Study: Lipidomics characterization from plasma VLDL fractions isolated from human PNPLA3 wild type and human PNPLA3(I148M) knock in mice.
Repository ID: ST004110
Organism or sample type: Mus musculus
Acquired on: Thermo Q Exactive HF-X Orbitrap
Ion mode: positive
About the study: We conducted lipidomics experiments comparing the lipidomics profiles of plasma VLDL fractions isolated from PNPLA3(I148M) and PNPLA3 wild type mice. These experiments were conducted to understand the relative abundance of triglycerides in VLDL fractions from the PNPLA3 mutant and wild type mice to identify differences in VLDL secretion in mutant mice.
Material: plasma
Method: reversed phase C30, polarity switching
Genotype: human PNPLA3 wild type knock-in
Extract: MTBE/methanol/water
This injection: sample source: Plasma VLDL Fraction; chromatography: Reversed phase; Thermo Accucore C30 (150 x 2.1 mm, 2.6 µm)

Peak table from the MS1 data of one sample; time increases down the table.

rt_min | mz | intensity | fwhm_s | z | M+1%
20.82 | 255.181 | 4.2e5 | 30 | - | -
20.82 | 559.556 | 4.0e5 | 39 | - | -
20.82 | 319.284 | 3.6e5 | 10 | - | -
20.82 | 204.117 | 3.4e5 | 24 | - | -
20.82 | 203.139 | 2.9e5 | 107 | - | -
20.82 | 244.140 | 2.7e5 | 10 | - | -
20.82 | 373.183 | 2.5e5 | 9 | - | -
20.82 | 420.332 | 2.5e5 | 38 | - | -
20.84 | 1055.895 | 4.7e5 | 3 | - | -
20.84 | 267.218 | 4.1e5 | 26 | - | -
20.84 | 226.951 | 3.6e5 | 211 | - | -
20.84 | 344.228 | 3.5e5 | 214 | - | -
20.84 | 512.301 | 3.2e5 | 58 | - | -
20.84 | 271.176 | 3.2e5 | 7 | - | -
20.84 | 587.588 | 3.2e5 | 32 | - | -
20.84 | 301.490 | 2.6e5 | 6 | - | -
20.84 | 243.181 | 2.6e5 | 20 | - | -
20.84 | 204.124 | 2.5e5 | 17 | - | -
20.85 | 679.635 | 3.5e5 | 19 | - | -
20.85 | 618.638 | 3.4e5 | 22 | - | -
20.85 | 590.607 | 3.0e5 | 79 | - | -
20.85 | 638.627 | 2.8e5 | 61 | - | -
20.85 | 327.008 | 2.4e5 | 18 | - | -
20.87 | 991.768 | 4.4e5 | 3 | - | -
20.87 | 290.234 | 3.8e5 | 24 | - | -
20.87 | 686.657 | 3.3e5 | 21 | - | -
20.87 | 993.778 | 3.1e5 | 6 | - | -
20.87 | 211.180 | 2.9e5 | 109 | - | -
20.87 | 600.468 | 2.6e5 | 15 | - | -
20.87 | 295.188 | 2.5e5 | 18 | - | -
20.87 | 226.130 | 2.5e5 | 34 | - | -
20.87 | 212.176 | 2.4e5 | 11 | - | -
20.88 | 300.202 | 3.1e5 | 16 | - | -
20.88 | 239.080 | 3.0e5 | 46 | - | -
20.88 | 279.181 | 2.5e5 | 15 | - | -
20.90 | 248.045 | 3.1e5 | 17 | - | -
20.90 | 425.366 | 2.5e5 | 11 | - | -
20.91 | 546.285 | 4.4e5 | 123 | - | -
20.91 | 409.255 | 3.7e5 | 24 | - | -
20.91 | 263.125 | 3.5e5 | 18 | - | -
20.91 | 237.196 | 2.6e5 | 5 | - | -
20.91 | 390.298 | 2.1e5 | 14 | - | -
20.91 | 1071.939 | 1.9e5 | 11 | - | -
20.93 | 967.882 | 4.7e5 | 18 | - | -
20.93 | 270.243 | 4.1e5 | 63 | - | -
20.93 | 658.510 | 2.7e5 | 16 | - | -
20.93 | 289.162 | 2.2e5 | 16 | - | -
20.93 | 718.727 | 2.2e5 | 5 | - | -
20.93 | 469.394 | 2.1e5 | 4 | - | -
20.93 | 294.939 | 1.8e5 | 11 | - | -
20.94 | 815.783 | 4.9e5 | 5 | 1 | 76
20.94 | 230.699 | 4.7e5 | 5 | - | -
20.94 | 230.942 | 4.7e5 | 5 | - | -
20.94 | 662.664 | 4.4e5 | 24 | - | -
20.94 | 230.949 | 4.0e5 | 5 | - | -
20.94 | 359.167 | 3.7e5 | 15 | - | -
20.94 | 294.155 | 3.5e5 | 15 | - | -
20.94 | 991.837 | 2.8e5 | 5 | - | -
20.94 | 266.147 | 2.6e5 | 6 | - | -
20.94 | 241.096 | 2.0e5 | 10 | - | -
20.94 | 605.600 | 1.9e5 | 11 | - | -
20.96 | 978.817 | 2.9e5 | 4 | - | -
20.96 | 785.688 | 2.8e5 | 16 | - | -
20.96 | 225.207 | 1.8e5 | 7 | - | -
20.96 | 239.104 | 1.7e5 | 12 | - | -
20.97 | 209.154 | 2.9e5 | 14 | - | -
20.97 | 204.159 | 2.4e5 | 10 | - | -
20.97 | 338.217 | 2.2e5 | 15 | - | -
20.97 | 244.140 | 1.9e5 | 11 | - | -
20.97 | 537.504 | 1.7e5 | 8 | - | -
20.98 | 774.692 | 4.0e5 | 91 | - | -
20.98 | 717.724 | 3.7e5 | 41 | - | -
20.98 | 328.254 | 3.4e5 | 16 | - | -
20.98 | 739.574 | 2.9e5 | 12 | - | -
20.98 | 705.587 | 2.7e5 | 12 | - | -
20.98 | 725.688 | 2.1e5 | 9 | - | -
21.00 | 227.100 | 4.3e5 | 14 | - | -
21.00 | 957.824 | 4.0e5 | 14 | - | -
21.00 | 917.793 | 3.4e5 | 6 | - | -
21.00 | 272.970 | 2.4e5 | 11 | - | -
21.00 | 765.719 | 2.1e5 | 13 | - | -
21.00 | 381.149 | 2.1e5 | 13 | - | -
21.00 | 221.101 | 2.0e5 | 5 | - | -
21.01 | 299.110 | 3.8e5 | 15 | - | -
21.01 | 399.308 | 3.4e5 | 18 | - | -
21.01 | 341.266 | 3.0e5 | 11 | - | -
21.01 | 239.080 | 2.6e5 | 8 | - | -
21.01 | 227.187 | 2.0e5 | 7 | - | -
21.01 | 577.568 | 1.9e5 | 11 | - | -
21.01 | 221.176 | 1.8e5 | 7 | - | -
21.01 | 757.791 | 1.7e5 | 10 | - | -
21.03 | 679.575 | 5.2e5 | 13 | 1 | 49
21.03 | 376.319 | 4.6e5 | 11 | - | -
21.03 | 213.110 | 3.2e5 | 18 | - | -
21.03 | 344.176 | 3.0e5 | 14 | - | -
21.03 | 406.311 | 3.0e5 | 4 | - | -
21.03 | 956.774 | 2.8e5 | 7 | - | -
21.03 | 266.173 | 2.6e5 | 9 | - | -
21.03 | 287.146 | 2.0e5 | 10 | - | -
21.03 | 313.117 | 1.5e5 | 8 | - | -
21.04 | 310.235 | 4.8e5 | 17 | - | -
21.04 | 413.266 | 4.7e5 | 10 | - | -
21.04 | 688.639 | 4.6e5 | 17 | - | -
21.04 | 1021.851 | 4.5e5 | 16 | 1 | 59
21.04 | 374.303 | 4.1e5 | 16 | - | -
21.04 | 369.351 | 4.1e5 | 9 | - | -
21.04 | 392.313 | 4.0e5 | 16 | - | -
21.04 | 409.312 | 3.0e5 | 14 | - | -
21.04 | 229.166 | 2.7e5 | 14 | - | -
21.04 | 283.187 | 2.3e5 | 13 | - | -
21.04 | 261.066 | 2.0e5 | 8 | - | -
21.04 | 329.193 | 1.8e5 | 4 | - | -
21.04 | 212.139 | 1.7e5 | 7 | - | -
21.06 | 839.710 | 5.1e5 | 4 | 1 | 57
21.06 | 760.668 | 5.0e5 | 15 | 1 | 44
21.06 | 759.673 | 3.1e5 | 14 | - | -
21.06 | 443.183 | 2.8e5 | 17 | - | -
21.06 | 691.674 | 2.4e5 | 6 | - | -
21.06 | 207.085 | 2.4e5 | 17 | - | -
21.06 | 258.156 | 1.9e5 | 8 | - | -
21.06 | 293.209 | 1.7e5 | 8 | - | -
21.06 | 437.193 | 1.6e5 | 4 | - | -
21.07 | 279.106 | 3.0e5 | 154 | - | -
21.07 | 477.478 | 2.0e5 | 13 | - | -
21.07 | 452.358 | 1.9e5 | 7 | - | -
21.07 | 937.005 | 1.7e5 | 7 | - | -
21.09 | 215.125 | 4.3e5 | 17 | - | -
21.09 | 955.770 | 4.3e5 | 8 | - | -
21.09 | 215.079 | 3.7e5 | 16 | - | -
21.09 | 406.329 | 3.6e5 | 19 | - | -
21.09 | 709.614 | 3.2e5 | 15 | - | -
21.09 | 272.155 | 3.2e5 | 14 | - | -
21.09 | 226.130 | 2.7e5 | 11 | - | -
21.09 | 231.135 | 2.6e5 | 14 | - | -
21.09 | 283.224 | 2.5e5 | 12 | - | -
21.09 | 773.785 | 2.5e5 | 3 | - | -
21.09 | 770.692 | 2.3e5 | 15 | - | -
21.09 | 237.134 | 2.1e5 | 16 | - | -
21.09 | 269.160 | 2.1e5 | 11 | - | -
21.09 | 319.284 | 2.1e5 | 9 | - | -
21.09 | 248.187 | 1.9e5 | 11 | - | -
21.10 | 207.160 | 3.2e5 | 420 | - | -
21.10 | 945.732 | 2.2e5 | 5 | - | -
21.10 | 920.719 | 2.2e5 | 4 | - | -
21.10 | 406.293 | 2.1e5 | 13 | - | -
21.10 | 265.202 | 2.1e5 | 8 | - | -
21.10 | 227.070 | 2.1e5 | 15 | - | -
21.12 | 224.691 | 5.0e5 | 4 | - | -
21.12 | 224.698 | 3.4e5 | 4 | - | -
21.12 | 365.136 | 2.7e5 | 15 | - | -
21.12 | 388.254 | 2.4e5 | 9 | - | -
21.12 | 283.213 | 2.2e5 | 11 | - | -
21.12 | 726.611 | 2.0e5 | 10 | - | -
21.12 | 718.727 | 2.0e5 | 6 | - | -
21.13 | 689.693 | 4.8e5 | 94 | - | -
21.13 | 620.618 | 2.8e5 | 9 | - | -
21.13 | 202.144 | 2.7e5 | 13 | - | -
21.13 | 232.154 | 2.0e5 | 11 | - | -
21.15 | 224.176 | 3.8e5 | 18 | - | -
21.15 | 336.326 | 3.0e5 | 18 | - | -
21.15 | 325.162 | 2.7e5 | 400 | - | -
21.15 | 415.303 | 2.2e5 | 16 | - | -
21.16 | 353.155 | 3.3e5 | 161 | - | -
21.16 | 293.270 | 2.5e5 | 18 | - | -
21.17 | 719.650 | 4.8e5 | 7 | - | -
21.17 | 339.051 | 4.5e5 | 247 | - | -
21.19 | 855.732 | 5.1e5 | 4 | - | -
21.19 | 269.172 | 4.1e5 | 7 | - | -
21.19 | 703.688 | 3.9e5 | 9 | - | -
21.19 | 363.310 | 3.5e5 | 10 | - | -
21.19 | 255.145 | 3.4e5 | 9 | - | -
21.19 | 1007.862 | 3.3e5 | 22 | - | -
21.23 | 231.093 | 5.1e5 | 12 | - | -
21.23 | 637.625 | 4.4e5 | 8 | - | -
21.23 | 213.098 | 4.1e5 | 24 | - | -
21.25 | 521.505 | 5.3e5 | 27 | - | -
21.25 | 910.786 | 5.0e5 | 5 | - | -
21.25 | 213.087 | 4.4e5 | 5 | - | -
21.26 | 498.400 | 5.1e5 | 44 | - | -
21.26 | 993.781 | 4.6e5 | 6 | - | -
21.26 | 236.451 | 2.9e5 | 4 | - | -
21.28 | 437.360 | 5.3e5 | 14 | - | -
21.28 | 227.175 | 4.6e5 | 13 | - | -
21.28 | 212.444 | 4.5e5 | 12 | - | -
21.29 | 505.509 | 4.8e5 | 12 | - | -
21.29 | 212.439 | 4.5e5 | 12 | - | -
21.29 | 665.598 | 3.3e5 | 14 | - | -
21.29 | 280.097 | 2.9e5 | 21 | - | -
21.30 | 897.718 | 4.4e5 | 5 | - | -
21.30 | 344.228 | 4.2e5 | 7 | - | -
21.32 | 551.504 | 4.5e5 | 4 | - | -
21.32 | 533.541 | 4.0e5 | 11 | - | -
21.33 | 891.814 | 5.0e5 | 6 | - | -
21.33 | 729.760 | 3.4e5 | 23 | - | -
21.33 | 408.332 | 2.2e5 | 6 | - | -
21.35 | 332.149 | 1.9e5 | 13 | - | -
21.36 | 900.699 | 2.7e5 | 4 | - | -
21.36 | 430.364 | 2.5e5 | 6 | - | -
21.36 | 226.951 | 2.5e5 | 17 | - | -
21.36 | 269.172 | 2.4e5 | 17 | - | -
